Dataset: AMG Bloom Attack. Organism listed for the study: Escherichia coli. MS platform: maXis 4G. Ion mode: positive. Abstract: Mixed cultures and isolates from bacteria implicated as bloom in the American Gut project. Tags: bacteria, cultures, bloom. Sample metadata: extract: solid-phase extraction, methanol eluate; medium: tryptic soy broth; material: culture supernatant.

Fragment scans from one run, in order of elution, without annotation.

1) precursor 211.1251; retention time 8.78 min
84.072	2
86.089	10
98.050	15
110.061	3
113.054	3
114.080	4
138.113	6
140.135	3
154.058	16
155.143	4
164.049	3
165.109	2
169.125	2
183.134	3
185.042	2
194.085	2
211.125	100

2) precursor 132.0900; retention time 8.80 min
79.987	8
86.088	100
87.092	11
106.000	10
107.001	6
107.984	8
112.005	16
118.013	5
121.955	12
132.088	22

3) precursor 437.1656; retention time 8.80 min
136.064	21
136.127	10
164.891	7
176.056	5
185.064	5
187.050	7
189.009	5
201.000	5
203.084	100
204.085	17
205.093	4
207.095	17
222.074	7
226.136	4
235.088	9
259.074	4
259.227	5
267.084	13
331.145	6
348.128	6
353.294	7
367.077	4
367.929	6
435.194	7
437.168	5

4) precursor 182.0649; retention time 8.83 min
110.050	3
115.039	5
123.077	13
139.074	5
140.004	6
140.048	9
146.054	6
147.049	5
153.120	16
154.035	6
155.101	15
164.057	16
165.059	8
182.065	100

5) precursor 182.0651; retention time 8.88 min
85.055	7
119.038	5
121.066	4
127.114	9
129.055	6
135.072	6
140.057	12
147.078	5
147.859	8
153.043	11
153.083	5
153.126	26
154.121	5
155.117	6
156.051	13
164.057	16
165.085	4
182.065	100

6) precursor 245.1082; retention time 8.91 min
98.048	10
120.066	30
124.076	100
126.060	4
154.056	8
186.041	8
201.105	8
219.134	8
226.156	7
233.886	11
245.111	85

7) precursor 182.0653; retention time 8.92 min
114.082	7
118.061	8
123.954	5
125.067	6
141.048	7
153.094	8
153.127	40
155.106	25
156.054	6
163.041	5
163.075	5
164.059	8
166.074	5
177.939	5
182.065	100

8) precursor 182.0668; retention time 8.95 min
84.072	7
109.090	6
110.064	6
135.078	4
138.055	6
140.063	9
147.063	7
153.128	27
154.096	5
155.962	5
156.102	5
164.058	28
177.964	6
179.904	5
182.064	100

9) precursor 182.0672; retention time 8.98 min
86.092	4
98.092	9
115.025	5
117.049	5
123.035	4
123.079	2
129.091	6
136.021	2
137.099	4
138.063	4
139.075	6
140.058	11
147.054	4
153.127	25
155.103	6
164.058	22
182.066	100

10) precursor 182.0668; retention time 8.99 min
86.071	10
97.063	4
104.054	8
123.084	6
135.054	7
138.055	12
139.076	5
141.074	4
153.127	21
155.144	4
163.068	7
164.060	8
165.061	5
182.067	100

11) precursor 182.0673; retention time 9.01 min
84.075	18
109.070	14
111.035	9
119.049	9
121.012	5
123.036	10
124.068	14
132.890	7
132.952	8
135.075	15
138.056	9
138.110	8
142.039	11
147.052	10
147.079	12
150.951	12
153.135	19
154.131	11
155.105	11
155.201	9
156.048	19
164.057	41
165.087	6
166.098	7
168.057	14
182.066	100

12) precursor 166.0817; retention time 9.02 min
75.021	8
95.052	12
107.050	13
120.070	73
121.066	5
122.073	8
123.073	12
124.077	63
125.074	18
139.076	9
139.096	12
139.114	8
148.077	9
149.109	12
166.080	100
